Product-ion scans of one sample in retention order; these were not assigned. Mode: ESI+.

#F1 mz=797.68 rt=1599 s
mz: [495.4314, 523.5135, 537.4956, 551.4847, 739.5892, 740.5980, 758.4337, 760.9144, 778.4969, 779.5305]
intensity: [21, 100, 29, 61, 87, 30, 15, 41, 24, 29]

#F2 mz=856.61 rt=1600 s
mz: [528.4015, 529.4135, 546.3972, 547.4092, 600.4644, 614.5522, 631.5533, 692.5089, 706.6255, 746.5555]
intensity: [65, 16, 100, 29, 11, 7, 6, 9, 11, 8]

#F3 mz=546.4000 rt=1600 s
mz: [236.1663, 237.1776, 290.2650, 304.2985, 396.2633, 436.3291, 437.0663, 476.3299, 528.3982, 529.4695]
intensity: [100, 5, 16, 6, 31, 7, 10, 4, 76, 24]

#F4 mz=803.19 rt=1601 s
mz: [283.2919, 474.4562, 476.4344, 492.4012, 493.4315, 494.4979, 528.3917, 529.4420, 546.4262, 785.5070]
intensity: [19, 33, 15, 73, 22, 40, 100, 31, 60, 16]

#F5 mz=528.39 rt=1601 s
mz: [171.1209, 197.2505, 200.0396, 209.0111, 217.9621, 272.1335, 425.3985, 426.2226, 458.4826, 469.4400]
intensity: [11, 10, 34, 53, 19, 17, 100, 40, 11, 17]

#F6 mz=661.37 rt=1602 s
mz: [279.0334, 291.1973, 309.1913, 335.2127, 467.1521, 535.0812, 549.3817, 573.4328, 605.4930, 617.2333]
intensity: [12, 71, 15, 26, 12, 32, 44, 31, 100, 22]

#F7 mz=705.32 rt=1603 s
mz: [247.3089, 265.0231, 291.2340, 317.3465, 335.0977, 353.1406, 573.3032, 579.2444, 617.1564, 661.2989]
intensity: [30, 19, 100, 23, 25, 21, 17, 27, 32, 45]

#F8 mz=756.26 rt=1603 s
mz: [285.3039, 437.2398, 495.4468, 511.2617, 513.0061, 721.5372]
intensity: [86, 8, 89, 100, 9, 6]

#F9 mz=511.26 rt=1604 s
mz: [190.8649, 211.0435, 229.2520, 265.0187, 285.2706, 327.0959]
intensity: [14, 48, 52, 9, 100, 12]

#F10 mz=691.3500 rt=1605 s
mz: [233.1224, 235.1431, 265.1344, 277.1831, 309.1591, 321.1318, 396.9484, 579.2841, 603.3182, 647.4706]
intensity: [21, 16, 28, 100, 23, 56, 19, 43, 31, 32]

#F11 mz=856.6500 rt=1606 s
mz: [528.4061, 529.4843, 546.4454, 547.4743, 600.5311, 629.5674, 692.4923, 706.5354, 746.5329, 747.6560]
intensity: [64, 15, 100, 26, 7, 7, 9, 11, 9, 6]

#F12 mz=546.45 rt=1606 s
mz: [236.0560, 237.1959, 290.1750, 382.3530, 396.2473, 397.3738, 436.2054, 437.3286, 528.4089, 529.4182]
intensity: [100, 11, 13, 6, 13, 8, 12, 8, 88, 16]

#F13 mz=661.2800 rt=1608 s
mz: [291.2947, 317.3123, 335.0756, 535.2341, 549.3074, 573.4449, 605.4230, 606.3879, 617.6044, 643.2365]
intensity: [64, 11, 17, 21, 13, 16, 100, 15, 12, 19]

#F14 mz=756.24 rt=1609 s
mz: [285.2321, 437.1943, 495.4496, 511.2792, 512.9799, 721.4724]
intensity: [85, 10, 91, 100, 10, 9]

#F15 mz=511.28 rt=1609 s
mz: [190.9773, 211.0970, 229.1355, 265.0920, 285.2885, 327.2431, 475.3032, 493.2617]
intensity: [9, 44, 55, 6, 100, 10, 4, 9]

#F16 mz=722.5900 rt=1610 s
mz: [291.2499, 335.0904, 661.3660, 663.3775, 705.3412, 706.3406]
intensity: [8, 5, 4, 13, 100, 32]

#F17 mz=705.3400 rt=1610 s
mz: [247.2817, 255.2567, 291.3062, 317.2111, 335.2513, 353.1731, 485.2746, 579.2972, 617.4330, 661.3920]
intensity: [26, 17, 100, 19, 35, 35, 40, 24, 26, 45]

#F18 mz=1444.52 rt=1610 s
mz: [1067.3832, 1276.7256, 1344.6787, 1383.1631, 1398.6056, 1409.4171, 1417.9192, 1421.3107, 1422.5511, 1425.8527]
intensity: [29, 26, 36, 25, 31, 41, 100, 36, 37, 24]

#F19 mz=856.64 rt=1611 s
mz: [528.4276, 529.4337, 546.4136, 547.4326, 600.3934, 692.5134, 706.4958, 707.4688, 746.6028, 823.6856]
intensity: [62, 16, 100, 24, 7, 6, 10, 6, 12, 8]

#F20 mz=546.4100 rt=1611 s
mz: [236.1995, 237.2690, 290.2401, 385.3053, 396.3638, 436.3993, 437.4932, 468.4938, 528.4659, 529.4214]
intensity: [100, 12, 20, 5, 23, 17, 5, 6, 80, 32]

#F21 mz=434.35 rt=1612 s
mz: [268.0530, 269.0899, 350.1454, 351.1742, 352.1992, 353.1871]
intensity: [29, 4, 41, 9, 100, 21]

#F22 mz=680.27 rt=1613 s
mz: [484.8617, 619.0586, 623.0665, 642.9991, 647.1054, 661.3569, 662.3664, 663.4760]
intensity: [6, 11, 11, 8, 6, 100, 50, 23]

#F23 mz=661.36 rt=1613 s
mz: [234.9608, 291.3170, 335.2531, 535.4496, 545.3046, 549.3196, 573.3257, 581.8326, 605.4686, 606.5400]
intensity: [11, 30, 9, 12, 12, 30, 10, 13, 100, 30]

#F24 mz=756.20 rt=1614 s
mz: [285.2102, 303.1796, 437.2920, 495.4157, 511.2855, 513.0641, 721.4054]
intensity: [83, 4, 8, 94, 100, 11, 7]

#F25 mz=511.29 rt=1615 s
mz: [190.9926, 211.0910, 229.1579, 265.0364, 285.2272, 327.2570, 493.3577]
intensity: [9, 47, 55, 9, 100, 7, 6]

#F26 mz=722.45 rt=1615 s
mz: [291.2891, 309.1594, 335.0936, 607.3433, 661.2885, 663.4444, 704.7540, 705.3715, 706.4167]
intensity: [11, 5, 6, 5, 6, 25, 21, 100, 12]

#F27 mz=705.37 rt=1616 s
mz: [235.1372, 247.2495, 265.1977, 291.3088, 299.2571, 335.3055, 353.2573, 579.2588, 617.5222, 661.5206]
intensity: [18, 16, 20, 100, 19, 46, 14, 36, 20, 35]

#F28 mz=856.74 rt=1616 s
mz: [528.4274, 529.4993, 546.3982, 547.5132, 600.4474, 629.5528, 706.5784, 746.5820, 823.5558, 824.6654]
intensity: [63, 16, 100, 28, 7, 7, 10, 8, 25, 8]

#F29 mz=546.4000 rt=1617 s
mz: [183.0729, 199.0339, 236.2188, 237.2574, 290.2024, 382.3567, 396.3339, 436.3394, 528.4180, 529.4464]
intensity: [5, 5, 89, 9, 22, 5, 10, 14, 100, 33]

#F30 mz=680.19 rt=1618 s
mz: [291.1783, 334.9209, 618.5499, 619.1994, 623.1613, 624.3831, 660.6993, 661.3602, 662.3889, 663.4448]
intensity: [5, 5, 6, 9, 12, 6, 8, 100, 31, 14]

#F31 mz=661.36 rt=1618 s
mz: [221.1411, 291.1995, 335.1144, 535.3117, 549.4838, 605.4672, 606.4269, 617.3089, 619.4773, 630.4412]
intensity: [17, 41, 18, 15, 23, 100, 44, 19, 15, 13]

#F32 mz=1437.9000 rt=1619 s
mz: [1342.4098, 1365.9070, 1399.1965, 1404.2394, 1405.7123, 1407.7380, 1409.2296, 1413.7443, 1418.5929, 1419.8585]
intensity: [40, 38, 57, 55, 77, 98, 100, 98, 66, 37]

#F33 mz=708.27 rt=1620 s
mz: [277.2499, 607.3948, 663.3709, 690.7192, 691.3474]
intensity: [5, 12, 100, 5, 56]

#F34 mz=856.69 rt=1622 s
mz: [528.3832, 529.4039, 546.4083, 547.4305, 600.4154, 706.4958, 746.5094, 747.6082, 823.4726, 824.5988]
intensity: [57, 18, 100, 25, 6, 8, 10, 6, 46, 19]

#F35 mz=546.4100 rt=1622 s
mz: [218.1503, 236.1716, 290.3246, 303.8613, 396.3165, 397.2372, 436.3966, 437.3931, 528.3816, 529.4449]
intensity: [7, 88, 9, 6, 17, 6, 11, 7, 100, 23]

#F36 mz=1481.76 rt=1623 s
mz: [1398.4163, 1421.6875, 1430.2059, 1439.3940, 1444.5946, 1445.4023, 1450.3975, 1451.8685, 1458.6650, 1462.5973]
intensity: [36, 54, 40, 24, 100, 29, 53, 48, 43, 43]

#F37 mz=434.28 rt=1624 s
mz: [268.0880, 269.1136, 350.1816, 351.4206, 352.1851, 353.1980]
intensity: [32, 4, 42, 16, 100, 22]

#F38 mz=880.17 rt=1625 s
mz: [577.5258, 578.5453, 579.5705, 580.6194, 603.3124, 605.5246, 606.4973, 685.4844, 775.5202, 861.5748]
intensity: [76, 38, 100, 28, 23, 47, 29, 47, 38, 35]

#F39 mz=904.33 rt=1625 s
mz: [285.1954, 561.4291, 562.4703, 563.4339, 603.4832, 604.5779, 605.6372, 801.7000, 885.7123, 886.6340]
intensity: [29, 29, 30, 17, 100, 39, 19, 12, 16, 11]

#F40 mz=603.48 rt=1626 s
mz: [247.1318, 265.2861, 266.2065, 321.3441, 323.1972, 417.6745, 442.4693, 529.7293, 546.8162, 584.5575]
intensity: [56, 100, 18, 15, 7, 7, 6, 14, 8, 7]

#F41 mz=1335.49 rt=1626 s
mz: [1112.9609, 1206.7671, 1287.1624, 1290.0209, 1295.5554, 1299.4166, 1303.1025, 1315.5414, 1316.5886, 1318.1487]
intensity: [30, 30, 55, 73, 58, 88, 40, 46, 100, 38]

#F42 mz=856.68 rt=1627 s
mz: [528.4324, 529.4367, 546.4045, 547.5264, 600.4496, 706.5898, 746.4901, 747.5593, 823.5242, 824.6103]
intensity: [66, 19, 100, 27, 9, 7, 12, 7, 66, 21]

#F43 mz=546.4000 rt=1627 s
mz: [236.1574, 237.1926, 290.2309, 436.3784, 527.4432, 528.5062, 529.4611]
intensity: [80, 12, 6, 11, 11, 100, 23]

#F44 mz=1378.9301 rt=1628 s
mz: [663.3026, 669.5432, 670.5288, 681.3113, 697.5672, 698.5382, 911.5117, 1358.6722, 1359.6348, 1360.6284]
intensity: [50, 21, 13, 30, 57, 22, 16, 33, 100, 68]

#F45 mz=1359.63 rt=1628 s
mz: [565.4133, 663.3604, 664.3992, 669.4873, 689.3044, 690.6829, 691.4130, 697.5704, 894.3925, 921.5992]
intensity: [17, 100, 12, 14, 25, 16, 21, 13, 12, 20]

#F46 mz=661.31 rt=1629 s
mz: [235.1784, 291.1439, 442.0507, 475.2692, 535.4371, 549.3480, 573.1856, 605.2759, 606.4604, 617.3860]
intensity: [18, 52, 21, 31, 17, 23, 32, 100, 45, 21]

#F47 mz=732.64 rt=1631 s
mz: [257.1011, 265.1553, 301.0979, 309.1763, 547.2977, 715.3524, 716.4409]
intensity: [5, 4, 6, 4, 14, 100, 19]

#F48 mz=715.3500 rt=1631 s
mz: [220.8652, 257.1983, 265.0486, 301.1700, 309.1207, 353.1937, 547.2562, 627.3109, 671.2179, 697.0125]
intensity: [47, 31, 41, 84, 47, 36, 100, 59, 55, 35]

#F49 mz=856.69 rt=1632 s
mz: [528.4000, 529.4172, 546.3827, 547.4979, 600.5826, 746.5044, 823.5588, 824.5938, 825.5557, 838.1188]
intensity: [71, 19, 100, 33, 7, 10, 63, 22, 6, 5]

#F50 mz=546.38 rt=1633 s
mz: [236.1565, 237.2136, 290.2539, 382.3648, 396.4594, 397.1664, 436.4105, 527.8135, 528.4903, 529.4616]
intensity: [100, 7, 12, 9, 10, 7, 13, 8, 87, 28]

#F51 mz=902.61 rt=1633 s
mz: [285.2811, 333.2053, 543.4550, 561.3943, 601.5215, 602.6842, 603.5362, 883.8466, 884.7451, 885.7967]
intensity: [33, 9, 14, 65, 72, 29, 100, 35, 22, 14]

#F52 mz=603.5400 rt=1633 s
mz: [247.2677, 265.2884, 320.3375, 321.3453, 339.3692, 341.3918, 510.5765, 529.4685, 546.6763, 584.6539]
intensity: [13, 100, 12, 31, 47, 12, 13, 28, 14, 17]

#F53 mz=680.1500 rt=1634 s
mz: [618.9409, 623.3386, 661.3069, 662.3906, 663.4464]
intensity: [14, 10, 100, 40, 26]

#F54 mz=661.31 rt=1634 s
mz: [291.1488, 441.2475, 549.3402, 550.3508, 573.5517, 605.3488, 606.3935, 617.4254, 625.0440, 628.4131]
intensity: [30, 13, 25, 15, 23, 100, 16, 12, 11, 12]

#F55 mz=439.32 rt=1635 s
mz: [128.9846, 143.0238, 159.0133, 171.1617, 182.9942, 185.1497, 197.2093, 199.1791, 209.0890, 239.2731]
intensity: [70, 54, 100, 85, 65, 72, 74, 49, 49, 47]

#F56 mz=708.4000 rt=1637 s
mz: [607.4233, 663.3208, 690.5853, 691.3602]
intensity: [12, 100, 5, 18]

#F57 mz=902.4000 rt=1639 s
mz: [285.2915, 561.4338, 601.5473, 602.6924, 603.5541, 604.5663, 882.8621, 883.7520, 884.6802, 885.7416]
intensity: [13, 22, 93, 35, 100, 15, 17, 53, 29, 21]

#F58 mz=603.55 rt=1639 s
mz: [245.1949, 246.9664, 265.3013, 300.3100, 319.3150, 322.3934, 339.2855, 430.7097, 500.2866, 528.7177]
intensity: [28, 21, 83, 24, 24, 25, 100, 20, 24, 19]

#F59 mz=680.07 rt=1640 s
mz: [485.1439, 619.0782, 623.4134, 624.4431, 645.6133, 647.0229, 660.8109, 661.4601, 662.3861, 663.4627]
intensity: [8, 16, 11, 6, 6, 11, 27, 100, 56, 15]

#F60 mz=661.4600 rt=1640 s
mz: [265.1263, 291.3189, 335.1608, 475.2895, 549.2732, 573.3627, 605.3851, 606.3514, 617.4155, 644.5923]
intensity: [16, 44, 43, 23, 44, 13, 100, 35, 16, 16]

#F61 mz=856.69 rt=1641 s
mz: [528.4409, 529.5598, 546.4025, 547.4168, 600.4302, 692.5361, 706.4344, 746.4842, 823.5266, 824.5800]
intensity: [69, 19, 100, 30, 9, 6, 5, 11, 58, 16]

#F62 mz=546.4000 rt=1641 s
mz: [181.0332, 236.1574, 237.1706, 290.1547, 382.4490, 396.3675, 468.3912, 513.3461, 528.6069, 529.4200]
intensity: [8, 100, 8, 13, 9, 9, 15, 14, 86, 24]

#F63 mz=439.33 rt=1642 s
mz: [131.0037, 145.0494, 155.0455, 157.0287, 171.0883, 183.1764, 185.1716, 197.1748, 213.1290, 223.1309]
intensity: [68, 61, 81, 100, 88, 87, 66, 91, 63, 81]

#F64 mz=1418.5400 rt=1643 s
mz: [955.6777, 981.6312, 1360.3840, 1376.1982, 1382.9025, 1384.0269, 1389.8323, 1390.7335, 1398.7169, 1399.8632]
intensity: [23, 27, 27, 100, 25, 22, 46, 55, 28, 26]

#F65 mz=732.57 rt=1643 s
mz: [257.0827, 265.1396, 301.0855, 309.1166, 353.0783, 547.2927, 671.3472, 714.6563, 715.3668, 716.4412]
intensity: [4, 5, 8, 7, 5, 11, 5, 8, 100, 20]

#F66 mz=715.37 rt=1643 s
mz: [257.1758, 265.2137, 300.9688, 308.9199, 353.1334, 397.2809, 503.2786, 547.3077, 627.3257, 671.3116]
intensity: [28, 43, 61, 45, 29, 30, 26, 100, 33, 38]

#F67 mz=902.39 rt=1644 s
mz: [285.2929, 561.4893, 601.5602, 602.5627, 603.5361, 604.5361, 883.1293, 883.8084, 884.7834, 885.7805]
intensity: [16, 21, 98, 39, 100, 13, 18, 56, 28, 14]

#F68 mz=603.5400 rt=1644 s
mz: [265.2602, 321.3649, 384.3525, 490.5137, 491.5844, 510.6540, 520.9904, 528.5820, 546.5900, 547.6656]
intensity: [100, 9, 12, 9, 19, 20, 19, 32, 35, 10]

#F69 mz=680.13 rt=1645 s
mz: [507.2850, 619.1985, 623.3307, 624.3753, 643.0794, 647.4116, 660.7113, 661.3704, 662.3325, 663.3239]
intensity: [9, 11, 14, 7, 9, 7, 27, 100, 46, 21]

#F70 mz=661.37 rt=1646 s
mz: [255.1530, 291.2879, 317.3890, 335.2670, 535.3130, 549.3129, 605.4371, 606.5323, 641.9983, 643.1406]
intensity: [9, 22, 14, 9, 15, 11, 100, 34, 11, 13]

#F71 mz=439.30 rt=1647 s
mz: [131.0759, 143.1193, 145.0298, 157.0353, 187.0629, 197.0742, 201.0477, 223.2060, 225.2074, 265.1875]
intensity: [69, 75, 65, 100, 76, 64, 54, 62, 84, 66]

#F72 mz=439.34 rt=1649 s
mz: [130.9394, 141.0512, 157.0751, 169.0503, 171.0453, 183.1241, 185.1096, 199.0609, 209.0284, 225.1191]
intensity: [86, 63, 100, 93, 85, 63, 81, 69, 67, 71]

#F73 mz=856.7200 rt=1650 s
mz: [528.3465, 529.4025, 546.3947, 547.4243, 600.5400, 629.4933, 746.6075, 823.5771, 824.6359, 837.1365]
intensity: [74, 20, 100, 31, 8, 5, 9, 43, 20, 5]

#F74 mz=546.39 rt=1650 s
mz: [218.0928, 236.1390, 237.0946, 290.3239, 370.2855, 436.1806, 437.2517, 513.4457, 528.4125, 529.4137]
intensity: [8, 100, 10, 16, 6, 23, 8, 8, 77, 34]

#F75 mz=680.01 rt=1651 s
mz: [507.2090, 567.2748, 619.0600, 622.6457, 623.4097, 647.3085, 660.5793, 661.3675, 662.3665, 663.3795]
intensity: [8, 7, 13, 7, 9, 8, 19, 100, 41, 9]

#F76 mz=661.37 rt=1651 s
mz: [291.2082, 475.0207, 535.3179, 545.0078, 549.2763, 550.1276, 573.5008, 605.4813, 606.4657, 643.1152]
intensity: [21, 24, 12, 14, 20, 11, 14, 100, 17, 31]

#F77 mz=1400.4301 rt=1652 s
mz: [685.2969, 703.3608, 729.3760, 730.5016, 943.4912, 1205.4069, 1366.4717, 1380.6924, 1381.6588, 1382.6451]
intensity: [80, 100, 43, 42, 63, 65, 73, 72, 99, 57]

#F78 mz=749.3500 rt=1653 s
mz: [221.1196, 291.2580, 309.0814, 335.1762, 353.2870, 529.5204, 617.2458, 623.4020, 661.4542, 705.4068]
intensity: [17, 100, 15, 57, 23, 16, 33, 22, 36, 40]

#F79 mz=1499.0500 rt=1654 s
mz: [1411.1184, 1425.8063, 1431.4539, 1449.0028, 1450.7346, 1463.7003, 1465.0128, 1466.0104, 1468.3834, 1470.2302]
intensity: [11, 22, 14, 10, 24, 100, 17, 18, 27, 15]

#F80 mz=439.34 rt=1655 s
mz: [128.9944, 130.9621, 145.0543, 156.9678, 169.1779, 171.0851, 185.1016, 197.1301, 199.0697, 213.2360]
intensity: [79, 74, 71, 72, 100, 80, 79, 81, 79, 76]

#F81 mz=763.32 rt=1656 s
mz: [235.1573, 261.1220, 303.3226, 305.2701, 309.0186, 349.1780, 353.1330, 623.2199, 675.3681, 719.3497]
intensity: [12, 14, 11, 100, 13, 44, 11, 22, 35, 33]

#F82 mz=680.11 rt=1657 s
mz: [489.2655, 506.9677, 619.1991, 623.3371, 646.4162, 647.2830, 660.7958, 661.4455, 662.3399, 663.4556]
intensity: [9, 7, 11, 17, 7, 12, 37, 100, 37, 19]

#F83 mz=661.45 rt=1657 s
mz: [291.2999, 475.5114, 514.4689, 535.3856, 549.4188, 550.4177, 588.0994, 605.3268, 606.2525, 617.2581]
intensity: [42, 17, 19, 14, 33, 15, 12, 100, 33, 17]

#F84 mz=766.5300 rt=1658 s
mz: [291.2285, 353.1995, 623.3425, 749.3323, 750.4429]
intensity: [10, 4, 5, 100, 32]

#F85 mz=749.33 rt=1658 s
mz: [255.1432, 264.9983, 291.3251, 309.0738, 335.3358, 397.2468, 441.1423, 623.3593, 661.4828, 705.4000]
intensity: [26, 25, 100, 27, 52, 35, 33, 51, 43, 55]

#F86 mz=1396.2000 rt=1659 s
mz: [1314.7230, 1315.9840, 1327.9001, 1341.7810, 1349.3392, 1352.0424, 1364.4307, 1370.3779, 1375.9313, 1376.8273]
intensity: [70, 63, 49, 100, 58, 58, 82, 80, 48, 77]

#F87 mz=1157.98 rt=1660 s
mz: [1095.0156, 1097.8723, 1114.3438, 1119.3551, 1120.1106, 1128.2593, 1136.3818, 1138.9930, 1139.9351, 1140.7727]
intensity: [78, 72, 59, 44, 77, 59, 47, 55, 56, 100]

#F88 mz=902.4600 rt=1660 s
mz: [285.3342, 561.5223, 601.4989, 602.5244, 603.5270, 604.5933, 882.9047, 883.7400, 884.8187, 885.7888]
intensity: [7, 13, 71, 28, 100, 13, 8, 41, 25, 11]

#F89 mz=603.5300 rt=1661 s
mz: [247.3069, 263.2036, 265.3346, 321.2967, 339.3272, 447.2866, 471.4736, 527.7147, 528.6266, 529.7601]
intensity: [9, 13, 100, 17, 52, 10, 12, 13, 23, 11]

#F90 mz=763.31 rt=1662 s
mz: [261.1775, 265.0917, 305.2090, 331.2917, 349.1329, 353.0895, 499.2095, 623.3423, 675.2358, 719.3192]
intensity: [18, 20, 100, 20, 36, 28, 14, 28, 19, 35]

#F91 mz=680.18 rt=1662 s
mz: [489.1818, 507.3483, 619.2143, 623.3458, 624.3113, 648.4091, 660.7380, 661.3834, 662.3779, 663.4046]
intensity: [15, 10, 12, 20, 10, 9, 23, 100, 54, 23]

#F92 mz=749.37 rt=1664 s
mz: [234.9536, 247.1968, 265.1826, 291.3167, 299.2318, 309.0366, 335.1743, 623.2044, 661.4808, 705.3455]
intensity: [21, 29, 20, 100, 22, 17, 36, 30, 22, 44]

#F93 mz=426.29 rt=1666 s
mz: [250.1791, 272.0631, 341.2977, 342.1552, 343.1514]
intensity: [5, 13, 60, 100, 19]

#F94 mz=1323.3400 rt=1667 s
mz: [1261.5724, 1263.6580, 1282.7915, 1287.3867, 1290.2844, 1292.9861, 1296.8301, 1300.5433, 1303.4702, 1304.8707]
intensity: [18, 15, 22, 100, 15, 17, 36, 17, 34, 22]

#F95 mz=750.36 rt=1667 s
mz: [265.1468, 291.2233, 292.2828, 309.1430, 335.2628, 336.2927, 618.3068, 624.3704, 662.5659, 706.4908]
intensity: [27, 67, 100, 27, 32, 45, 31, 33, 43, 92]

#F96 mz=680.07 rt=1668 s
mz: [489.2162, 507.3302, 619.4701, 622.6374, 623.3964, 647.3456, 660.6695, 661.3730, 662.3127, 663.2672]
intensity: [13, 7, 8, 9, 10, 7, 23, 100, 41, 7]

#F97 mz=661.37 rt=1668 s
mz: [442.0099, 475.1880, 507.2563, 535.0659, 549.3019, 550.2418, 573.7035, 605.3969, 606.3890, 643.5515]
intensity: [9, 16, 10, 10, 24, 10, 9, 100, 29, 12]

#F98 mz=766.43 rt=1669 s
mz: [291.2631, 309.0938, 335.3028, 749.3696, 750.3870]
intensity: [11, 4, 4, 100, 18]

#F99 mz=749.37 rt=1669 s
mz: [221.0777, 247.2679, 273.2252, 291.3454, 309.0078, 335.1822, 485.3564, 623.4240, 661.3992, 705.3836]
intensity: [18, 53, 20, 100, 20, 49, 19, 37, 60, 53]

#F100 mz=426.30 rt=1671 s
mz: [250.1551, 272.1211, 341.1856, 342.1558, 343.1255, 411.2257]
intensity: [5, 13, 50, 100, 15, 4]

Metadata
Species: Pelagomonas sp.
Acquired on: LTQ XL
Preparation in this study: Total lipid extracts of phytoplankton cultures analysed by LC-MS on an LTQ XL in positive ion mode.
Study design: Total lipid extracts of five marine eukaryotic phytoplankton cultures were profiled by intact polar lipid mass spectrometry in positive mode. The design compares lipid profiles across different phytoplankton species, with one Pelagomonas culture grown without iron.
Extract: total lipid extract
Medium: iron-free medium
Strain: CCMP1756
Method: LTQ XL, positive mode
Project: Eukaryotic marine phytoplankton cultures total lipid extracts positive mode
Keywords: intact polar lipids, eukaryotic marine phytoplankton, phytoplankton cultures, lipids
MassIVE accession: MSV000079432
